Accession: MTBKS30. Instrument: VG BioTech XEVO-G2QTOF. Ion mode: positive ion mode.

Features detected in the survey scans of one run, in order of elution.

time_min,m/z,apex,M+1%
13.71,117.937,3.0e2,-
13.72,146.938,3.6e2,-
13.72,145.929,3.5e2,-
13.72,202.953,1.1e2,-
13.73,235.872,1.8e2,-
13.73,184.982,2.8e2,-
13.73,161.966,2.2e2,-
13.73,158.002,1.2e2,-
13.74,146.935,3.0e2,-
13.74,139.958,2.4e2,-
13.74,149.936,1.4e2,-
13.74,263.865,1.3e2,-
13.74,182.960,2.3e2,-
13.74,187.966,1.6e2,-
13.75,107.950,2.8e2,-
13.75,145.957,1.6e2,-
13.76,161.969,2.1e2,-
13.76,96.959,1.5e2,-
13.76,99.970,1.1e2,-
13.77,164.952,1.6e2,-
13.77,156.958,1.1e2,-
13.78,145.934,1.4e2,-
13.79,184.986,2.7e2,-
13.79,164.946,2.4e2,-
13.80,187.960,1.4e2,-
13.80,186.976,1.2e2,-
13.81,117.933,2.6e2,-
13.81,96.960,1.3e2,-
13.81,258.885,2.1e2,-
13.85,154.989,2.4e2,-
13.85,187.963,1.3e2,-
13.85,235.868,1.2e2,-
13.86,186.982,1.5e2,-
13.86,116.948,1.3e2,-
13.87,143.958,4.6e2,-
13.87,139.962,4.4e2,-
13.87,100.933,1.4e2,-
13.87,258.876,1.2e2,-
13.87,160.970,1.1e2,-
13.87,114.971,1.2e2,-
13.88,145.932,1.3e2,-
13.89,154.963,2.2e2,-
13.89,110.010,1.5e2,-
13.89,164.943,1.4e2,-
13.89,100.932,1.3e2,-
13.90,97.969,3.2e2,-
13.91,182.960,2.3e2,-
13.91,145.954,2.3e2,-
13.91,100.929,1.7e2,-
13.91,149.929,1.3e2,-
13.91,164.951,1.2e2,-
13.92,186.981,1.3e2,-
13.92,114.964,1.1e2,-
13.92,136.952,4.6e2,-
13.92,154.966,1.4e2,-
13.93,146.937,4.6e2,-
13.93,154.987,1.3e2,-
13.94,187.960,1.5e2,-
13.95,172.977,1.2e2,-
13.95,182.961,1.5e2,-
13.96,100.932,1.9e2,-
13.97,263.863,1.2e2,-
13.98,187.964,1.6e2,-
13.98,258.885,1.3e2,-
13.98,223.062,1.2e2,20
14.00,161.970,1.7e2,-
14.00,131.930,1.5e2,-
14.01,187.967,1.5e2,-
14.01,107.950,2.6e2,-
14.01,235.872,1.3e2,-
14.02,187.961,1.6e2,-
14.02,145.928,2.6e2,-
14.02,154.965,1.3e2,-
14.02,246.861,1.2e2,-
14.03,137.964,1.2e2,-
14.03,147.928,1.2e2,-
14.03,156.970,1.5e2,-
14.04,258.883,1.2e2,-
14.05,184.987,2.4e2,-
14.05,145.952,1.7e2,-
14.05,182.968,1.3e2,-
14.05,156.962,1.1e2,-
14.06,171.991,1.2e2,-
14.06,97.965,1.5e2,-
14.06,172.984,1.2e2,-
14.07,159.967,4.6e2,-
14.07,156.966,1.3e2,-
14.08,182.958,1.4e2,-
14.09,117.933,3.1e2,-
14.10,145.928,3.1e2,-
14.11,139.965,2.3e2,-
14.11,184.983,2.6e2,-
14.12,96.960,1.5e2,-
14.13,143.958,4.2e2,-
14.13,136.950,2.9e2,-
14.13,139.961,2.8e2,-
14.16,97.963,1.3e2,-
14.17,161.969,1.4e2,-
14.17,172.980,1.2e2,-
14.18,164.948,1.7e2,-
